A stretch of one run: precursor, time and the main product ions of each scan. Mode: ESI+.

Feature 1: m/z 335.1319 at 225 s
intense (50-100%)	105.039	215.034	230.082	285.079
moderate (10-50%)	149.067	163.036	179.011	181.048	197.022	207.065	225.076	267.067
faint (0-10%)	95.053	106.042	145.025	150.071	160.999	198.025	216.036	233.045	249.056	286.082

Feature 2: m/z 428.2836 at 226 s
intense (50-100%)	89.064	133.094
moderate (10-50%)	73.032	80.058	87.049	102.074	105.036	124.088	149.067	177.122	215.033	229.057	233.088	285.074
faint (0-10%)	58.044	90.068	115.081	131.077	146.100	151.046	179.010	221.126

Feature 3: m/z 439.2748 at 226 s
intense (50-100%)	233.089
moderate (10-50%)	89.065	133.092	177.121
faint (0-10%)	73.034	87.048	102.073	105.040	124.088	134.098	149.067	195.020	229.088	231.110	234.092	239.011	247.099	282.108	283.041	284.039	285.082	437.270

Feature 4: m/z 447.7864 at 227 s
intense (50-100%)	89.065	133.093	233.088	235.097
moderate (10-50%)	102.073	105.040	124.088	144.084	149.068	166.100	177.122	207.064	218.109	234.093	235.143	240.126	251.093	262.137	277.109	321.135	425.244	425.745

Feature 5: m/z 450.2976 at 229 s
intense (50-100%)	89.064	133.093
moderate (10-50%)	73.032	80.059	87.049	102.072	105.038	124.087	134.096	149.068	177.120	215.033	251.175	267.137	285.079
faint (0-10%)	90.069	107.076	197.021	233.089	247.098	285.154	448.263

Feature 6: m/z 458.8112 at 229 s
intense (50-100%)	251.174
moderate (10-50%)	89.064	133.093	233.090
faint (0-10%)	73.034	80.059	87.050	102.072	124.088	144.083	155.107	175.106	177.122	211.179	221.147	232.081	233.126	234.094	247.069	247.101	249.156	252.178

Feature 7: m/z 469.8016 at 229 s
intense (50-100%)	89.065	133.093	177.121
moderate (10-50%)	144.084	195.111	207.067	218.110	221.151	233.088	240.127	251.094	261.122	277.112	447.258
faint (0-10%)	149.067	188.112	196.096	251.173	262.136	263.135	447.763	467.259

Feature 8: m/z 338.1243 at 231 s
intense (50-100%)	197.020	215.034	285.079	338.124
moderate (10-50%)	105.038	106.045	135.123	137.067	149.070	160.998	163.036	163.081	179.011	219.023	221.094	267.066	313.066	336.215
faint (0-10%)	167.079	212.997	227.110	286.088

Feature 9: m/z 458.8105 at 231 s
intense (50-100%)	233.090	249.157
moderate (10-50%)	234.094	250.162	251.175
faint (0-10%)	89.065	105.035	133.096	149.069	151.042	163.087	177.119	197.020	215.032	232.094	247.098	247.139	255.080	267.066	285.076	297.117	317.091

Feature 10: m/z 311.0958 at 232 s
intense (50-100%)	156.085
moderate (10-50%)	92.054	108.050	154.069	156.019	245.115	311.096
faint (0-10%)	93.059	109.053	110.065	120.061	125.064	127.056	141.060	155.076	157.022	157.087	158.016	173.066	218.033	230.091	246.117

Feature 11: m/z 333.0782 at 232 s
intense (50-100%)	149.067
moderate (10-50%)	105.039	150.070
faint (0-10%)	95.054	106.043	161.001	163.036	179.010	181.056	191.069	197.021	209.081	215.033	285.076	331.224	333.079

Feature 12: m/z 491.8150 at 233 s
intense (50-100%)	89.064	133.092
moderate (10-50%)	105.039	144.086	149.068	166.100	177.121	181.054	197.025	207.065	215.035	221.150	233.085	249.161	261.108	267.069	267.167	277.114	281.188	285.077	303.045	385.067

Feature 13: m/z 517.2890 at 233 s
intense (50-100%)	109.107	135.124	175.157	193.167	211.179	305.152
moderate (10-50%)	103.044	105.039	107.092	119.091	121.108	123.085	127.044	133.107	136.127	137.104	145.057	151.156	165.173	191.153	233.087	285.076

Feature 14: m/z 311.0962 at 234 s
intense (50-100%)	156.085
moderate (10-50%)	92.054	108.050	154.069	156.019	245.115	311.096
faint (0-10%)	93.059	105.039	109.053	110.065	125.065	127.057	141.060	149.067	155.076	157.021	157.087	173.067	218.033	225.103	230.091

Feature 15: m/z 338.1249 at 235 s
intense (50-100%)	197.023	215.033
moderate (10-50%)	105.039	149.067	179.011	181.050	198.025	249.054	267.068	285.077	311.096	336.205	338.125
faint (0-10%)	145.025	160.998	214.999	216.037	233.043	335.204

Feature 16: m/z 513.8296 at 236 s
intense (50-100%)	89.065	133.093
moderate (10-50%)	80.059	87.049	102.072	109.106	124.088	127.045	135.125	149.067	175.157	177.121	193.170	211.179	233.086
faint (0-10%)	73.034	107.092	111.079	146.101	155.108	267.066	277.115

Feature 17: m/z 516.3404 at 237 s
intense (50-100%)	89.065	133.093
moderate (10-50%)	73.033	80.059	87.048	102.073	109.105	124.087	127.046	135.124	146.101	177.121	193.168	211.180	233.090	305.148
faint (0-10%)	90.068	111.078	131.079	145.058	285.081	513.304

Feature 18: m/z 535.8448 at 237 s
intense (50-100%)	89.064	133.092
moderate (10-50%)	102.073	144.084	166.100	177.121	188.113	221.150	277.112
faint (0-10%)	87.049	90.068	124.088	134.097	155.106	178.126	233.083	240.122	251.091	265.179	284.154	285.084	513.303

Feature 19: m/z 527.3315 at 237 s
intense (50-100%)	89.064	133.093
moderate (10-50%)	102.072	124.086	144.084	177.122	181.059
faint (0-10%)	73.032	80.058	87.049	131.074	134.095	146.102	155.106	166.100	221.151	267.070	283.038	285.077	287.163	321.180	525.206

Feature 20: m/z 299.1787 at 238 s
intense (50-100%)	107.055
moderate (10-50%)	105.040	145.074	147.087	197.023
faint (0-10%)	99.048	105.074	108.057	133.072	133.109	145.109	149.066	150.987	151.121	163.036	173.102	179.010	209.144	215.035	247.149	283.040

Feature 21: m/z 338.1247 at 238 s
intense (50-100%)	105.038	179.010	197.022	215.033	338.122
moderate (10-50%)	127.114	133.108	145.100	147.127	149.069	167.079	177.106	184.057	267.070	275.067	285.078	336.198

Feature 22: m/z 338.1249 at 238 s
intense (50-100%)	105.038	197.023	215.034	338.126
moderate (10-50%)	135.084	137.070	145.021	151.122	152.042	160.999	163.036	167.079	169.000	179.008	193.063	259.105	265.125	267.067	285.082	297.059

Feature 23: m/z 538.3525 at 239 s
intense (50-100%)	89.065	133.093
moderate (10-50%)	80.059	87.050	102.073	124.088	134.098	155.106	177.122	325.143	337.121	535.313
faint (0-10%)	73.032	105.038	111.078	115.082	117.097	146.101	233.083	267.072	277.108	326.149

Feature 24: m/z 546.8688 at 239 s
intense (50-100%)	337.122
moderate (10-50%)	89.065	133.092	233.090	338.126
faint (0-10%)	87.050	90.067	102.074	124.088	134.097	144.085	155.107	163.048	166.100	175.106	177.121	221.147	233.125	234.092	339.128	545.311

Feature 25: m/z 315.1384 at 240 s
intense (50-100%)	149.067
moderate (10-50%)	105.039	107.055
faint (0-10%)	95.052	106.043	108.059	133.071	145.072	147.088	150.071	215.034

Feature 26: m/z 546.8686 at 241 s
intense (50-100%)	337.122
moderate (10-50%)	233.091	338.125
faint (0-10%)	89.065	102.073	133.093	163.048	177.122	233.126	234.094	263.138	339.126

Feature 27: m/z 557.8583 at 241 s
intense (50-100%)	89.065	133.093
moderate (10-50%)	80.058	87.048	102.073	124.088	149.068	155.110	177.120	337.121
faint (0-10%)	73.033	90.071	111.080	146.102	221.155	259.081	259.100	261.111	277.106	349.178	383.194	555.213

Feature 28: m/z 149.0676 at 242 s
intense (50-100%)	105.041
moderate (10-50%)	77.043	95.054	149.068
faint (0-10%)	79.057	91.059	96.059	103.059	106.043	131.056

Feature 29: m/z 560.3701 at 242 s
intense (50-100%)	337.122
moderate (10-50%)	89.064	133.093	249.161
faint (0-10%)	80.059	87.049	102.073	111.081	124.089	127.083	146.101	149.068	155.112	177.121	215.034	250.162	267.069	267.176	285.077	333.179	338.127	349.216

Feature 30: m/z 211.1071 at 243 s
intense (50-100%)	105.039	149.068
moderate (10-50%)	95.055
faint (0-10%)	77.043	79.059	81.075	91.060	93.075	95.091	105.074	106.042	107.091	109.071	109.108	119.091	121.107	123.087	133.108	135.124	137.104	150.070	151.120

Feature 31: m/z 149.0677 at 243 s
intense (50-100%)	105.041
moderate (10-50%)	77.044	95.055	149.067
faint (0-10%)	78.047	96.059	103.060	106.044

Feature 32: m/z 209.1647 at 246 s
intense (50-100%)	105.040
moderate (10-50%)	95.054	149.067
faint (0-10%)	77.043	81.072	91.060	95.090	105.075	106.043	107.054	107.091	109.071	109.108	119.091	133.108	135.088	149.103	150.073	151.119

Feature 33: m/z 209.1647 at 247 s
intense (50-100%)	105.039
moderate (10-50%)	95.054	149.068
faint (0-10%)	77.044	79.060	91.059	95.090	105.077	106.044	117.075	119.091	121.107	133.108	135.089	149.104	150.071	151.122

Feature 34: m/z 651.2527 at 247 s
intense (50-100%)	337.123
moderate (10-50%)	338.126	648.397	648.898
faint (0-10%)	335.200	339.129	339.172	649.401

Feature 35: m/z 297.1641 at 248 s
intense (50-100%)	107.055	133.072	211.086	237.103
moderate (10-50%)	91.060	105.076	120.063	129.077	135.052	183.090	199.086	212.089	215.033	219.092	225.103	231.130	238.108	249.103	253.098	259.126	262.111	277.136

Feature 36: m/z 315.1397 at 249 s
intense (50-100%)	149.068	211.087
moderate (10-50%)	105.039	107.055	133.072	212.090	219.092	237.103	249.104	253.099	259.125	262.113	277.137
faint (0-10%)	150.071	183.090	199.085	231.129	238.108	249.141	253.136	260.130	278.141

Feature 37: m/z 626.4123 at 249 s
intense (50-100%)	277.137	295.149
moderate (10-50%)	211.086	237.103	253.099	278.141
faint (0-10%)	107.055	133.072	212.090	238.107	241.099	249.104	253.136	254.103	255.115	259.126	262.112	279.143	296.152	297.159	313.160	623.063

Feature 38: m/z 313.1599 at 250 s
intense (50-100%)	211.086
moderate (10-50%)	105.039	107.055	149.068	183.090	199.086	212.089	219.091	231.128	237.103	249.104	253.099	259.126	262.113	277.136
faint (0-10%)	133.072	209.107	236.096	238.107	244.100	249.140	253.136

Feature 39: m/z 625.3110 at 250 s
intense (50-100%)	277.137	622.061
moderate (10-50%)	211.086	237.103	253.099	278.140	295.148	623.064
faint (0-10%)	212.090	238.107	241.098	249.104	253.135	254.103	255.114	259.124	262.112	279.146	296.152	313.160	540.036	558.045

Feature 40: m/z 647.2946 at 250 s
intense (50-100%)	332.135	335.143	337.123
moderate (10-50%)	274.090	303.113	304.105	333.130	336.147	341.141	353.155	488.211	488.712
faint (0-10%)	149.069	255.115	281.098	310.123	312.118	335.201	338.126	342.133	350.146	489.214

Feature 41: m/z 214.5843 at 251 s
intense (50-100%)	152.039
moderate (10-50%)	105.042	106.043	143.033	161.045	165.049	172.056
faint (0-10%)	77.044	109.106	150.072	151.071	163.050	165.077	173.062	181.075

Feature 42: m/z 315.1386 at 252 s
intense (50-100%)	149.068
moderate (10-50%)	105.039	211.087
faint (0-10%)	95.054	106.043	107.055	133.072	147.051	150.071	155.092	165.077	183.090	199.085	212.090	219.094	231.128	237.101	249.103	253.098	259.124	262.111	277.135

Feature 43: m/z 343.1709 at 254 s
intense (50-100%)	105.039	163.084
moderate (10-50%)	106.042
faint (0-10%)	95.054	107.091	109.108	117.075	125.101	145.072	146.075	147.087	149.065	151.119	159.127	164.088	165.095	167.080	181.060	215.034	247.097	267.071	283.039

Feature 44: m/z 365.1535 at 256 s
intense (50-100%)	365.153
moderate (10-50%)	105.038	197.022	215.032	363.236
faint (0-10%)	95.054	137.068	148.064	149.067	154.072	163.087	165.097	179.011	191.115	267.068	285.076	363.189

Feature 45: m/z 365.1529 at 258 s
intense (50-100%)	365.152
moderate (10-50%)	105.040	197.022	215.035	363.196	363.231
faint (0-10%)	95.053	109.069	149.067	153.026	163.081	243.108	267.067	285.076	319.209	347.199

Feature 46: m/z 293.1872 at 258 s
intense (50-100%)	293.185
moderate (10-50%)	105.038	125.066	135.086	179.010	197.020	207.089	211.085	215.033	219.094	223.085	225.102	237.100	279.154
faint (0-10%)	91.060	105.074	119.090	147.125	181.130	199.085	209.123	233.106

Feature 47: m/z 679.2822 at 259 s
intense (50-100%)	337.120	365.153
moderate (10-50%)	366.156
faint (0-10%)	137.069	243.108	335.197	336.195	337.055	337.214	338.122	339.126	349.210	351.227	363.138	363.199	363.228	365.212	366.104	367.163	367.224	391.092	677.268

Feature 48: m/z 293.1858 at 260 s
intense (50-100%)	293.185
moderate (10-50%)	97.070	105.039	105.075	107.090	125.064	127.117	131.057	132.064	163.121	179.010	191.114	197.022	199.082	209.127	211.085	215.033	237.100	253.134	291.171
faint (0-10%)	121.106	133.107

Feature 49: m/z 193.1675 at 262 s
intense (50-100%)	107.091	135.122
moderate (10-50%)	79.057	91.059	93.074	105.050	105.075	119.091	133.106	136.082	136.126	152.038
faint (0-10%)	77.042	94.071	95.057	95.090	107.055	119.066	135.048	145.108	147.122	175.152

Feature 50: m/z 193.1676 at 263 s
intense (50-100%)	107.090	135.123
moderate (10-50%)	79.058	91.059	93.074	94.070	105.049	105.075	119.091	133.108	135.050	136.082	152.038	175.157
faint (0-10%)	81.075	95.052	108.093	109.070	119.068	120.099	136.127	137.103

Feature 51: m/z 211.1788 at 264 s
intense (50-100%)	105.039	149.067
moderate (10-50%)	93.074	95.054	99.049	105.075	107.090	119.090	133.107	135.123
faint (0-10%)	71.053	77.043	79.059	81.074	91.058	95.089	97.070	106.042	109.070	109.105	136.128	209.211

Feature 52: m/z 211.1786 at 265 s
intense (50-100%)	105.039	149.066
moderate (10-50%)	91.058	93.075	95.054	105.075	107.091	133.108	135.123
faint (0-10%)	77.043	79.059	81.074	95.089	97.070	99.049	106.043	109.106	119.091	150.070	152.138	175.157	209.211

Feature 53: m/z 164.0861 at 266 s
intense (50-100%)	105.039
moderate (10-50%)	77.042	95.053
faint (0-10%)	78.046	96.057	106.043

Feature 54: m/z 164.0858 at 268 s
intense (50-100%)	105.040
moderate (10-50%)	77.043	95.053
faint (0-10%)	78.047	79.058	96.057	106.045

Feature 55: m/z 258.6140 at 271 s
intense (50-100%)	105.038	215.032
moderate (10-50%)	160.998	163.082	179.009	197.021
faint (0-10%)	77.043	95.053	106.042	131.008	133.022	164.086	180.014	191.068	193.025	198.023	209.081	211.037	216.035	219.026	229.048	233.043

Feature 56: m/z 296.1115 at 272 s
intense (50-100%)	105.038
moderate (10-50%)	149.067	151.084	163.083	179.009	197.020	215.033	252.119
faint (0-10%)	93.073	95.055	99.086	105.078	106.043	107.053	108.056	109.069	115.059	123.085	160.996	216.033	225.100	251.117

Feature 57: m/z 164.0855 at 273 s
intense (50-100%)	105.039
moderate (10-50%)	77.042	95.054
faint (0-10%)	78.046	96.057	106.043

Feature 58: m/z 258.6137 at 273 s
intense (50-100%)	105.038	197.020	215.031
moderate (10-50%)	160.998	163.082	179.009
faint (0-10%)	77.042	95.053	106.041	131.007	133.023	149.019	151.035	164.085	191.068	193.026	198.024	209.078	211.036	216.034	229.047	233.043

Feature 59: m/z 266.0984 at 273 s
intense (50-100%)	105.038	150.990
moderate (10-50%)	130.985	148.996	163.083	169.002	209.034	212.994	253.027
faint (0-10%)	77.043	95.053	106.040	126.988	132.981	146.980	151.997	164.990	167.006	191.021	200.992	215.033	231.006

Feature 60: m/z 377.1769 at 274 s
intense (50-100%)	258.112
moderate (10-50%)	105.038	179.009	197.020	215.031	295.097	313.108
faint (0-10%)	106.042	160.998	163.082	191.067	198.024	209.077	216.035	233.043	249.112	255.064	259.115	260.109	267.122	296.100	314.111

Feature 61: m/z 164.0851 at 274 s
intense (50-100%)	105.039
moderate (10-50%)	77.042	95.053
faint (0-10%)	78.046	96.057	106.042

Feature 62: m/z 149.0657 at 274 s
intense (50-100%)	105.039
moderate (10-50%)	77.042	95.053	149.066
faint (0-10%)	106.042

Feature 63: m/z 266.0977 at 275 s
intense (50-100%)	105.038	150.989
moderate (10-50%)	95.054	137.005	148.995	169.001	209.036	212.993	215.033	231.005	253.026
faint (0-10%)	130.986	132.980	163.077	170.006	179.008	191.023	197.018	200.990	235.014	249.161

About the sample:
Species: Homo sapiens
Mass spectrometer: maXis
Preparation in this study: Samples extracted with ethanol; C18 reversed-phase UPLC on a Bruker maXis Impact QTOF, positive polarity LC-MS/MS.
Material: oral cavity swab
Clinical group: healthy late preterm infant
Method: C18 RP-UPLC maXis Impact positive mode
Tags: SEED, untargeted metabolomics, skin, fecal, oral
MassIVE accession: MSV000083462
